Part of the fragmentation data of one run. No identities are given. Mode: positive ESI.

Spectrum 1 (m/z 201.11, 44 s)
ProductMz | int
:--- | :---
85.007 | 2
101.103 | 3
111.044 | 12
127.065 | 3
128.901 | 60
141.102 | 8
142.163 | 4
154.934 | 10
156.045 | 3
156.915 | 3
159.007 | 17
159.846 | 54
164.927 | 4
169.044 | 3
174.100 | 3
182.978 | 100
184.200 | 3
201.107 | 14

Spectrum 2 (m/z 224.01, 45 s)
ProductMz | int
:--- | :---
120.867 | 9
152.897 | 11
163.047 | 51
163.889 | 15
165.112 | 41
168.178 | 11
177.082 | 36
177.960 | 28
179.195 | 17
181.209 | 16
182.167 | 31
182.883 | 100
192.124 | 17
195.048 | 22
196.202 | 28
205.004 | 36
206.082 | 55
207.102 | 20

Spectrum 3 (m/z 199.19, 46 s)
ProductMz | int
:--- | :---
67.090 | 3
80.970 | 6
94.946 | 7
97.015 | 8
111.033 | 4
121.138 | 4
123.140 | 3
125.063 | 3
135.006 | 3
138.968 | 7
153.084 | 9
156.991 | 11
158.024 | 68
163.117 | 24
167.191 | 3
171.008 | 4
181.030 | 100
182.004 | 13

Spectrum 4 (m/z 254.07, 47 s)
ProductMz | int
:--- | :---
87.997 | 30
101.942 | 32
130.161 | 14
147.958 | 44
162.148 | 21
180.123 | 35
197.013 | 22
208.176 | 14
209.167 | 28
210.934 | 18
212.043 | 22
212.811 | 52
224.934 | 17
226.158 | 36
227.098 | 14
235.165 | 24
236.031 | 100
236.916 | 26

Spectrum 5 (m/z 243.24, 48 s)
ProductMz | int
:--- | :---
117.978 | 6
149.171 | 10
157.121 | 6
161.143 | 11
162.959 | 8
184.056 | 6
187.086 | 5
188.070 | 15
197.008 | 21
198.148 | 55
198.972 | 5
200.963 | 14
201.949 | 42
206.972 | 17
211.075 | 9
215.045 | 45
216.096 | 7
225.039 | 100

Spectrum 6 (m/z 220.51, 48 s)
ProductMz | int
:--- | :---
160.018 | 11
160.951 | 29
162.102 | 15
164.067 | 16
165.173 | 15
173.962 | 16
175.072 | 14
176.074 | 16
177.088 | 18
178.128 | 78
179.048 | 72
188.187 | 12
189.011 | 15
192.083 | 39
193.233 | 31
202.006 | 94
203.127 | 100
204.175 | 20

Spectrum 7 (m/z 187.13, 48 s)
ProductMz | int
:--- | :---
81.041 | 4
86.947 | 4
88.021 | 4
114.943 | 19
124.890 | 21
127.005 | 29
128.075 | 4
135.962 | 4
141.057 | 24
142.117 | 8
142.997 | 34
145.009 | 23
145.859 | 75
155.105 | 9
159.184 | 18
169.129 | 100
170.053 | 21
177.926 | 5

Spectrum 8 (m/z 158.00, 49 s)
ProductMz | int
:--- | :---
87.971 | 11
97.072 | 3
97.996 | 6
100.043 | 2
101.987 | 68
106.902 | 18
111.001 | 2
112.006 | 7
113.058 | 3
114.007 | 3
115.937 | 9
116.878 | 100
126.051 | 3
130.047 | 6
139.129 | 2
140.128 | 26
141.026 | 6

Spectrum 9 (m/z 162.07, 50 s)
ProductMz | int
:--- | :---
71.950 | 4
85.986 | 2
99.973 | 2
118.888 | 42
119.877 | 100
120.915 | 3
125.961 | 5
133.959 | 4
137.042 | 4
144.067 | 12
145.064 | 10

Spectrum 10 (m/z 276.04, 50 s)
ProductMz | int
:--- | :---
130.154 | 11
158.058 | 8
162.925 | 8
164.082 | 9
166.031 | 7
184.140 | 8
191.007 | 8
201.994 | 14
212.974 | 8
216.112 | 24
230.045 | 19
230.958 | 8
235.147 | 21
248.152 | 28
257.202 | 46
258.098 | 100
258.866 | 21
261.115 | 7

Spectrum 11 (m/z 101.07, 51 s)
ProductMz | int
:--- | :---
54.951 | 3
55.982 | 20
58.024 | 19
58.913 | 100
71.971 | 6
73.003 | 13
73.880 | 46
82.962 | 78
83.995 | 21

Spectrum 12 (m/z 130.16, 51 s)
ProductMz | int
:--- | :---
70.920 | 3
72.014 | 13
73.906 | 100
83.894 | 14
85.012 | 7
85.974 | 8
87.038 | 22
87.886 | 67
89.017 | 3
94.914 | 2
96.989 | 2
98.041 | 3
101.969 | 35
103.023 | 7
108.996 | 10
111.929 | 36
113.013 | 58
118.971 | 3

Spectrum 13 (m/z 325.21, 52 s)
ProductMz | int
:--- | :---
212.217 | 4
213.070 | 4
218.940 | 3
223.047 | 2
253.194 | 4
268.088 | 22
269.135 | 100
283.832 | 5
288.892 | 2
293.148 | 4
297.179 | 3
298.214 | 3
307.080 | 13
307.806 | 2

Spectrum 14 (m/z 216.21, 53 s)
ProductMz | int
:--- | :---
88.039 | 7
117.037 | 4
127.932 | 6
142.133 | 9
156.123 | 22
157.206 | 12
159.082 | 7
169.915 | 12
171.066 | 36
173.043 | 7
174.068 | 35
174.843 | 97
185.965 | 11
188.003 | 15
188.966 | 15
197.909 | 100
199.019 | 46
201.101 | 5

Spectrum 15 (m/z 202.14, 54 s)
ProductMz | int
:--- | :---
110.891 | 4
125.856 | 9
128.895 | 12
130.008 | 17
137.954 | 8
139.847 | 4
142.025 | 30
143.128 | 13
155.858 | 17
158.100 | 5
159.015 | 5
160.057 | 18
160.841 | 46
165.942 | 16
169.960 | 14
174.087 | 19
183.968 | 100
184.918 | 63

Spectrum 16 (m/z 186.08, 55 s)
ProductMz | int
:--- | :---
59.985 | 3
83.935 | 3
88.046 | 3
113.871 | 3
125.983 | 26
127.060 | 8
138.076 | 8
140.071 | 13
142.095 | 8
144.043 | 23
150.140 | 7
155.955 | 4
168.045 | 100
168.932 | 6

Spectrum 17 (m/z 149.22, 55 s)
ProductMz | int
:--- | :---
87.029 | 6
93.024 | 14
106.048 | 15
107.010 | 17
107.990 | 39
112.989 | 6
113.882 | 3
115.864 | 5
120.987 | 59
121.870 | 22
128.093 | 8
128.937 | 18
130.993 | 100
131.974 | 44
133.121 | 5
136.940 | 23
139.969 | 26
142.056 | 5

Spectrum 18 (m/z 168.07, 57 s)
ProductMz | int
:--- | :---
98.039 | 3
107.949 | 6
109.007 | 2
110.949 | 3
111.887 | 7
123.082 | 3
124.031 | 8
125.909 | 100
126.917 | 8
138.020 | 11
139.917 | 13
149.962 | 36
151.094 | 6

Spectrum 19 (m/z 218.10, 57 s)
ProductMz | int
:--- | :---
112.060 | 5
125.995 | 32
137.979 | 12
148.048 | 9
156.022 | 7
159.006 | 6
168.019 | 100
172.179 | 10
173.005 | 4
174.117 | 19
175.005 | 19
175.964 | 32
176.785 | 36
182.139 | 4
185.995 | 53
190.003 | 24
200.043 | 74
201.000 | 16

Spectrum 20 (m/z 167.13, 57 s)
ProductMz | int
:--- | :---
84.969 | 4
107.101 | 3
109.017 | 5
110.958 | 100
121.024 | 10
123.102 | 5
124.042 | 4
124.917 | 81
125.907 | 67
139.026 | 13
140.081 | 24
148.977 | 38
150.049 | 15

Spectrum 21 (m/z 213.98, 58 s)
ProductMz | int
:--- | :---
111.990 | 10
128.035 | 28
140.980 | 16
142.189 | 20
144.007 | 14
154.119 | 19
154.957 | 13
157.950 | 78
167.902 | 12
168.937 | 9
172.124 | 28
172.967 | 91
177.103 | 16
182.017 | 15
186.082 | 40
195.062 | 61
195.970 | 100
197.038 | 14

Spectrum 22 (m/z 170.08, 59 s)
ProductMz | int
:--- | :---
81.060 | 4
81.928 | 4
98.074 | 5
109.956 | 19
110.937 | 12
112.084 | 6
114.066 | 4
124.053 | 15
125.083 | 6
126.022 | 7
127.144 | 4
128.019 | 57
128.869 | 4
142.120 | 16
143.174 | 7
149.028 | 3
151.996 | 100
153.041 | 5

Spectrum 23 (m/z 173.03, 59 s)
ProductMz | int
:--- | :---
116.016 | 5
127.075 | 3
130.053 | 11
131.919 | 100
145.012 | 5
149.816 | 3
154.969 | 22

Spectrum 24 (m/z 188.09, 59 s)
ProductMz | int
:--- | :---
59.910 | 3
84.088 | 2
109.965 | 3
110.986 | 7
113.958 | 4
125.923 | 34
128.124 | 19
129.098 | 2
142.053 | 19
146.167 | 22
147.090 | 6
152.156 | 11
160.073 | 9
161.052 | 3
170.069 | 100
171.080 | 30
175.832 | 6

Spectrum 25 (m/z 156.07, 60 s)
ProductMz | int
:--- | :---
59.961 | 2
95.014 | 3
95.933 | 7
97.069 | 2
98.951 | 2
100.018 | 3
109.921 | 32
111.128 | 3
112.868 | 3
113.963 | 100
114.916 | 6
128.062 | 17
128.984 | 3
137.960 | 67
138.995 | 12

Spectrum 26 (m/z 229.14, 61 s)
ProductMz | int
:--- | :---
129.071 | 11
141.086 | 3
147.026 | 32
159.170 | 3
168.885 | 5
169.972 | 7
183.031 | 6
184.205 | 3
185.046 | 2
186.996 | 10
187.914 | 5
193.113 | 11
201.161 | 11
201.880 | 3
211.005 | 100
212.028 | 3
214.243 | 4

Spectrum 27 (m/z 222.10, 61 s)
ProductMz | int
:--- | :---
88.068 | 36
116.005 | 10
123.971 | 7
125.887 | 8
130.090 | 23
148.103 | 100
150.011 | 7
162.131 | 7
164.128 | 9
165.901 | 6
176.100 | 18
177.031 | 12
178.157 | 13
180.075 | 17
194.217 | 19
204.071 | 90
204.933 | 9
207.245 | 34

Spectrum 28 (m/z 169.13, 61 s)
ProductMz | int
:--- | :---
84.950 | 6
94.860 | 5
98.998 | 10
109.076 | 12
109.961 | 11
110.894 | 39
112.990 | 11
123.049 | 28
124.957 | 17
125.979 | 7
127.006 | 58
128.007 | 6
132.992 | 10
137.022 | 12
140.982 | 26
142.091 | 10
151.001 | 100
152.130 | 26

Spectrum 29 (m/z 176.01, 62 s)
ProductMz | int
:--- | :---
109.013 | 7
116.024 | 5
129.996 | 22
131.110 | 13
131.910 | 8
133.148 | 10
133.970 | 14
134.948 | 12
139.977 | 8
147.012 | 11
147.949 | 39
148.919 | 5
155.051 | 7
156.133 | 6
157.204 | 6
157.969 | 100
159.045 | 14
161.039 | 10

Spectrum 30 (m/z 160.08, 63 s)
ProductMz | int
:--- | :---
60.012 | 15
68.029 | 3
75.063 | 7
82.115 | 2
84.036 | 3
98.018 | 15
99.862 | 26
101.893 | 3
113.987 | 39
118.060 | 23
118.865 | 15
120.021 | 8
123.896 | 7
128.011 | 12
132.159 | 26
141.954 | 100
143.007 | 41
151.171 | 24

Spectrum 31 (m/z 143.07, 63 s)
ProductMz | int
:--- | :---
70.999 | 6
83.116 | 8
84.884 | 3
96.985 | 32
99.018 | 6
101.025 | 7
101.920 | 61
106.928 | 3
111.012 | 10
113.018 | 4
114.110 | 3
115.020 | 6
119.975 | 10
124.984 | 100
126.033 | 4

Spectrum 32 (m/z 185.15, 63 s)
ProductMz | int
:--- | :---
71.030 | 5
96.997 | 4
107.070 | 3
109.031 | 2
111.046 | 5
112.933 | 2
120.925 | 3
125.101 | 11
126.055 | 4
127.130 | 3
139.086 | 8
141.078 | 4
143.021 | 10
143.963 | 10
149.121 | 24
153.068 | 6
167.047 | 100
168.011 | 5

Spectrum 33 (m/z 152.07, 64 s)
ProductMz | int
:--- | :---
70.049 | 4
83.057 | 15
94.023 | 2
95.973 | 9
107.010 | 2
108.027 | 9
108.930 | 5
109.964 | 100
110.974 | 17
111.978 | 4
123.137 | 2
124.061 | 19
125.090 | 15
133.933 | 33
134.971 | 20

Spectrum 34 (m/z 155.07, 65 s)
ProductMz | int
:--- | :---
72.985 | 5
81.031 | 5
84.006 | 7
84.887 | 7
94.936 | 28
96.915 | 16
98.007 | 3
99.111 | 3
108.968 | 38
111.084 | 8
113.024 | 18
113.851 | 72
119.150 | 7
127.134 | 31
135.029 | 5
136.981 | 100
138.094 | 11
155.071 | 41

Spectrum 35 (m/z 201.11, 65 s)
ProductMz | int
:--- | :---
100.946 | 5
111.070 | 14
114.112 | 3
116.934 | 2
128.956 | 70
141.057 | 4
142.160 | 3
144.032 | 2
145.049 | 4
155.083 | 12
156.093 | 11
157.996 | 2
159.048 | 11
159.960 | 24
165.149 | 10
169.045 | 6
183.051 | 100
184.096 | 11

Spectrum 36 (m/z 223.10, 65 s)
ProductMz | int
:--- | :---
102.079 | 6
130.104 | 5
131.068 | 4
144.985 | 5
147.950 | 24
149.082 | 18
153.094 | 4
163.022 | 66
167.131 | 13
177.037 | 73
178.142 | 12
181.118 | 26
182.050 | 7
190.994 | 9
195.082 | 19
205.175 | 100
206.215 | 9
207.104 | 12

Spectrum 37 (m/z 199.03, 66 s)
ProductMz | int
:--- | :---
68.950 | 22
80.942 | 17
82.936 | 43
92.894 | 11
95.014 | 16
96.925 | 33
99.878 | 10
106.990 | 15
110.988 | 16
113.939 | 13
120.979 | 24
125.113 | 9
128.122 | 8
152.992 | 21
156.935 | 7
157.938 | 100
163.065 | 30
181.069 | 83

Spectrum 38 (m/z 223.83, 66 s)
ProductMz | int
:--- | :---
145.119 | 6
151.980 | 6
162.998 | 35
164.038 | 7
165.203 | 14
167.046 | 7
177.046 | 31
178.042 | 23
179.184 | 7
179.898 | 7
181.102 | 12
182.048 | 40
182.909 | 100
195.088 | 15
205.106 | 63
206.060 | 47
207.030 | 13
212.168 | 8

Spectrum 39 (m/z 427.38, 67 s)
ProductMz | int
:--- | :---
129.108 | 29
269.095 | 100
287.011 | 49
306.118 | 15
313.165 | 23
315.117 | 21
339.145 | 19
339.708 | 11
357.336 | 24
359.168 | 11
381.052 | 75
385.938 | 27
387.076 | 14
389.115 | 24
396.855 | 25
403.340 | 14
404.305 | 45
408.937 | 65

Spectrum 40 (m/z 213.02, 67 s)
ProductMz | int
:--- | :---
80.939 | 5
121.154 | 6
126.937 | 5
140.897 | 12
153.059 | 12
154.059 | 5
166.919 | 34
169.089 | 14
171.058 | 9
171.915 | 33
184.004 | 7
185.092 | 18
191.047 | 6
191.804 | 7
194.073 | 9
195.011 | 100
196.029 | 11
200.798 | 15

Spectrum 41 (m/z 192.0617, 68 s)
ProductMz | int
:--- | :---
119.113 | 23
132.141 | 2
136.137 | 3
137.945 | 2
146.005 | 4
147.030 | 6
148.089 | 2
149.033 | 3
149.928 | 23
150.946 | 100
156.017 | 21
164.107 | 18
169.011 | 6
174.156 | 10
175.130 | 3
183.029 | 3

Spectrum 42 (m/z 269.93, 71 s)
ProductMz | int
:--- | :---
223.875 | 100
227.074 | 5
227.969 | 3
228.862 | 37
241.076 | 2
242.022 | 7
246.726 | 3
249.188 | 3
251.186 | 4

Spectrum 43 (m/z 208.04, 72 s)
ProductMz | int
:--- | :---
138.074 | 6
152.164 | 5
154.031 | 3
162.104 | 11
164.058 | 17
166.158 | 17
166.941 | 100
172.156 | 3
176.175 | 8
180.071 | 13
180.934 | 3
185.058 | 15
187.962 | 7
188.900 | 14
190.028 | 74
190.978 | 6
195.793 | 13
197.856 | 5

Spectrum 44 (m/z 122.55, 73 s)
ProductMz | int
:--- | :---
76.968 | 7
94.064 | 23
95.874 | 9
98.864 | 9
99.958 | 57
104.993 | 12
107.924 | 34
111.005 | 100

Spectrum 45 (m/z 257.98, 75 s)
ProductMz | int
:--- | :---
184.018 | 2
197.022 | 4
198.217 | 3
198.938 | 11
211.085 | 3
212.072 | 5
213.877 | 2
214.941 | 8
215.870 | 5
216.801 | 73
229.216 | 3
230.242 | 5
234.884 | 17
238.788 | 4
239.767 | 100

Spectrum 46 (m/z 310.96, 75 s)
ProductMz | int
:--- | :---
175.134 | 4
180.864 | 8
181.900 | 12
227.126 | 7
242.901 | 100
265.033 | 31
266.246 | 4
266.931 | 22
267.903 | 10
268.741 | 10
269.314 | 7
269.883 | 66
275.134 | 9
278.998 | 4
280.992 | 9
283.015 | 8
293.091 | 35
299.261 | 6

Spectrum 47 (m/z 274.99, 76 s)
ProductMz | int
:--- | :---
160.976 | 3
204.904 | 4
206.906 | 100
215.015 | 3
229.112 | 7
230.917 | 7
232.111 | 2
232.921 | 4
233.824 | 34
238.941 | 2
245.116 | 4
247.146 | 5
257.069 | 17

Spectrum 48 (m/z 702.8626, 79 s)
ProductMz | int
:--- | :---
362.682 | 4
430.740 | 43
498.721 | 13
566.656 | 100
634.653 | 36

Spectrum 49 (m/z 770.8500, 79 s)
ProductMz | int
:--- | :---
362.746 | 4
430.769 | 9
566.697 | 28
634.053 | 4
634.659 | 100
702.523 | 83

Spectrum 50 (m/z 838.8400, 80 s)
ProductMz | int
:--- | :---
430.779 | 8
498.733 | 4
566.696 | 25
634.656 | 15
701.926 | 4
702.482 | 100
770.556 | 41

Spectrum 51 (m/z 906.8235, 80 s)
ProductMz | int
:--- | :---
362.800 | 2
430.799 | 5
566.704 | 8
634.605 | 36
702.601 | 47
770.505 | 100
838.548 | 43
872.641 | 3

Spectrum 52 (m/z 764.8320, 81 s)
ProductMz | int
:--- | :---
424.764 | 5
492.738 | 23
560.799 | 18
628.612 | 100
629.189 | 3
696.583 | 56

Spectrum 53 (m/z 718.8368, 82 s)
ProductMz | int
:--- | :---
378.865 | 3
430.810 | 5
446.755 | 45
498.751 | 3
514.607 | 12
566.706 | 5
582.596 | 100
583.118 | 7
634.582 | 4
650.553 | 36

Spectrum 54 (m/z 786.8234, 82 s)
ProductMz | int
:--- | :---
378.885 | 3
446.696 | 11
498.746 | 4
514.614 | 26
566.738 | 4
582.590 | 21
634.583 | 6
650.574 | 100
702.626 | 16
718.578 | 69

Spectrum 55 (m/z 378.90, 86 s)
ProductMz | int
:--- | :---
175.035 | 5
194.101 | 4
242.830 | 100
310.893 | 23
320.300 | 7
322.016 | 4
333.091 | 10
337.974 | 4
339.305 | 6
346.208 | 5
355.755 | 5
359.078 | 6
360.096 | 23
361.014 | 25
362.293 | 8
369.776 | 15
370.350 | 6
372.135 | 5

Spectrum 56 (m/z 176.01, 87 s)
ProductMz | int
:--- | :---
108.068 | 3
114.049 | 5
118.004 | 3
126.001 | 3
129.898 | 21
130.827 | 4
132.117 | 24
134.994 | 7
135.825 | 3
140.028 | 6
141.171 | 3
145.912 | 11
148.035 | 13
148.961 | 3
155.042 | 12
157.971 | 100
158.915 | 20
166.831 | 12

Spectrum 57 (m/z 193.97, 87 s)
ProductMz | int
:--- | :---
132.084 | 8
149.030 | 2
150.158 | 4
151.082 | 3
152.024 | 7
152.901 | 100
165.030 | 3
165.964 | 5
173.210 | 9
175.014 | 7
176.029 | 23
177.143 | 2
178.801 | 2
184.071 | 5

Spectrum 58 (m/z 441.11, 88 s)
ProductMz | int
:--- | :---
226.941 | 17
345.090 | 10
350.910 | 12
353.220 | 14
382.103 | 9
394.833 | 26
397.015 | 9
408.869 | 11
411.019 | 26
412.900 | 18
418.944 | 11
420.104 | 23
422.147 | 22
422.914 | 100
424.022 | 23
425.721 | 12
432.152 | 44
432.776 | 21

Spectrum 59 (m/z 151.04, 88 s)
ProductMz | int
:--- | :---
109.906 | 100
127.843 | 4
132.049 | 11
132.984 | 5
139.094 | 13
151.039 | 4

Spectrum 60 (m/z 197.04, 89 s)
ProductMz | int
:--- | :---
114.076 | 11
133.039 | 15
134.996 | 12
137.933 | 23
150.906 | 100
152.067 | 19
152.998 | 13
155.017 | 49
155.981 | 10
161.056 | 25
164.909 | 10
169.024 | 18
173.996 | 16
178.976 | 84
179.951 | 24
184.926 | 12
187.786 | 60
188.787 | 18

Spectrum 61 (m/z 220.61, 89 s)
ProductMz | int
:--- | :---
90.891 | 27
170.119 | 17
174.212 | 22
175.156 | 22
177.077 | 31
178.011 | 21
179.080 | 27
179.951 | 22
189.017 | 13
192.111 | 18
193.078 | 14
196.962 | 23
198.247 | 21
200.036 | 20
202.044 | 96
203.032 | 100
211.028 | 23
212.266 | 35

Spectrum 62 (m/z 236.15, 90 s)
ProductMz | int
:--- | :---
84.867 | 7
86.938 | 9
99.943 | 35
102.880 | 6
128.887 | 8
141.027 | 5
143.996 | 100
155.960 | 4
158.954 | 8
175.927 | 6
177.055 | 10
194.103 | 5
194.896 | 16
203.919 | 6
208.025 | 6
213.072 | 6
218.037 | 38
227.182 | 28

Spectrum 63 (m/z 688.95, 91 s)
ProductMz | int
:--- | :---
365.023 | 25
509.290 | 32
526.982 | 48
569.803 | 12
583.009 | 11
585.204 | 11
599.325 | 16
609.344 | 11
629.150 | 50
643.502 | 13
648.273 | 12
653.726 | 15
654.992 | 12
658.689 | 18
661.606 | 12
670.345 | 68
671.373 | 100
679.367 | 15

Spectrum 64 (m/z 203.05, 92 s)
ProductMz | int
:--- | :---
98.915 | 6
115.977 | 6
126.095 | 5
132.152 | 5
143.069 | 8
144.116 | 14
156.896 | 11
161.043 | 6
162.058 | 8
174.178 | 6
175.002 | 16
179.989 | 9
182.160 | 12
183.074 | 10
185.099 | 100
186.068 | 17
192.822 | 5
194.180 | 18

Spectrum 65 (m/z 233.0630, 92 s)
ProductMz | int
:--- | :---
126.036 | 8
132.037 | 7
142.974 | 28
159.074 | 5
165.965 | 5
173.087 | 16
174.006 | 5
187.047 | 8
188.018 | 9
191.005 | 7
197.121 | 7
200.810 | 10
203.169 | 8
210.773 | 5
212.089 | 6
214.983 | 100
216.012 | 19
224.255 | 34

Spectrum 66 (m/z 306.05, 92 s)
ProductMz | int
:--- | :---
173.076 | 19
215.135 | 32
245.071 | 17
260.014 | 11
261.217 | 12
262.160 | 22
263.214 | 11
264.984 | 42
274.174 | 18
278.309 | 11
282.896 | 17
284.910 | 14
285.727 | 11
287.198 | 100
288.055 | 86
289.143 | 39
296.234 | 43
297.099 | 48

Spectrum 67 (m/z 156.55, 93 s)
ProductMz | int
:--- | :---
96.021 | 6
97.072 | 5
98.021 | 7
109.893 | 49
110.942 | 7
111.990 | 4
113.036 | 5
113.959 | 81
114.952 | 14
124.071 | 4
126.902 | 7
128.039 | 20
129.066 | 5
135.929 | 100
138.003 | 52
138.936 | 15
147.040 | 22
147.813 | 11

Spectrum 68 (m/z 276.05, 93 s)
ProductMz | int
:--- | :---
201.045 | 17
216.000 | 10
216.773 | 6
230.056 | 14
232.115 | 7
234.885 | 24
240.231 | 10
244.011 | 14
245.198 | 8
245.987 | 12
247.130 | 12
253.060 | 11
255.018 | 7
257.080 | 25
258.041 | 100
259.026 | 11
267.137 | 24
267.883 | 7

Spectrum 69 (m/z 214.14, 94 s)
ProductMz | int
:--- | :---
128.025 | 6
136.078 | 6
155.191 | 8
158.091 | 10
169.031 | 11
170.026 | 7
171.024 | 6
172.041 | 7
172.953 | 14
178.028 | 6
183.153 | 6
186.199 | 14
191.093 | 18
193.110 | 10
196.111 | 79
197.042 | 26
201.919 | 9
205.213 | 100

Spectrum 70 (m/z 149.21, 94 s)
ProductMz | int
:--- | :---
97.094 | 9
102.094 | 11
103.016 | 26
103.966 | 18
107.002 | 9
107.945 | 21
113.022 | 20
114.071 | 4
114.889 | 6
116.901 | 4
118.996 | 47
126.115 | 7
130.947 | 92
131.987 | 33
134.057 | 9
134.895 | 12
136.833 | 8
140.012 | 100

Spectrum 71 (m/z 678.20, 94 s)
ProductMz | int
:--- | :---
353.042 | 16
516.890 | 13
587.158 | 18
587.777 | 19
590.503 | 13
596.292 | 17
597.303 | 20
605.427 | 16
611.492 | 16
616.205 | 13
616.789 | 16
642.109 | 21
654.616 | 15
659.225 | 74
660.156 | 100
661.423 | 14
668.727 | 61
669.242 | 26

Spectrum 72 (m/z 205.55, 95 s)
ProductMz | int
:--- | :---
127.091 | 10
145.038 | 9
146.084 | 19
149.038 | 8
160.052 | 17
161.100 | 17
163.152 | 9
164.165 | 12
168.923 | 13
176.104 | 14
177.061 | 22
178.130 | 13
181.983 | 10
185.103 | 69
186.968 | 100
188.027 | 63
189.026 | 23
196.100 | 47

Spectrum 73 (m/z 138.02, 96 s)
ProductMz | int
:--- | :---
68.997 | 7
80.924 | 6
82.012 | 10
93.004 | 4
95.044 | 6
95.972 | 100
97.054 | 23
104.120 | 5
108.008 | 3
108.959 | 9
109.940 | 27
111.098 | 21
117.132 | 79
117.896 | 4
120.007 | 62
120.978 | 23
125.961 | 32
129.093 | 15

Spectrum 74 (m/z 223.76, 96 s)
ProductMz | int
:--- | :---
148.100 | 18
163.071 | 36
164.105 | 22
165.093 | 12
176.988 | 39
178.140 | 15
181.100 | 19
181.981 | 14
182.949 | 50
193.173 | 10
195.030 | 19
200.024 | 11
200.917 | 24
204.991 | 100
206.082 | 84
207.163 | 17
214.150 | 50
214.801 | 98

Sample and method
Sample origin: Spheciospongia vesparium
Acquired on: 7T LTQ FT Ultra, Thermo Fisher Scientific
Setting: near-shore hard bottom reef
Material: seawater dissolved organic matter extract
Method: reverse phase LC, positive ESI, FT-ICR
Treatment: exhalent seawater
Study: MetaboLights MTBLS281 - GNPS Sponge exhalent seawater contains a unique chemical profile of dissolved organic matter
